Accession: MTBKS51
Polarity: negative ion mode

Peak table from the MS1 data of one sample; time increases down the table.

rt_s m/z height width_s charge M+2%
1074 122.897 7.1e1 5 - -
1074 207.840 6.6e1 6 - -
1074 632.609 3.9e1 3 - -
1074 322.771 2.7e1 5 - -
1075 757.589 4.6e1 10 - -
1075 691.615 3.2e1 5 - -
1075 162.935 2.6e1 13 - -
1075 903.475 2.0e1 4 - -
1075 253.842 7.0e1 9 - -
1075 560.689 6.6e1 8 - -
1075 172.872 5.4e1 11 - -
1075 252.834 4.4e1 6 - -
1075 299.831 2.4e1 8 - -
1075 643.634 2.1e1 5 - -
1076 568.714 5.9e1 11 - -
1076 562.689 4.4e1 7 - -
1076 259.880 4.2e1 3 - -
1076 706.617 3.9e1 5 - -
1076 738.582 2.8e1 5 - -
1076 112.989 5.4e1 4 - -
1076 562.702 4.3e1 9 - -
1076 377.797 3.7e1 2 - -
1076 326.841 3.2e1 5 - -
1076 261.875 2.8e1 2 - -
1077 334.796 7.2e1 7 - -
1077 582.722 4.9e1 3 - -
1077 190.874 3.2e1 5 - -
1077 753.590 3.0e1 4 - -
1077 476.734 1.9e1 5 - -
1077 667.655 2.7e1 3 - -
1077 493.723 2.7e1 4 - -
1077 760.594 2.3e1 4 - -
1077 380.799 2.3e1 6 - -
1078 654.659 7.0e1 6 - -
1078 658.655 6.4e1 6 - -
1078 638.637 5.8e1 4 - -
1078 673.644 4.8e1 4 - -
1078 800.570 4.5e1 9 - -
1078 572.713 4.5e1 5 - -
1078 556.710 3.4e1 10 - -
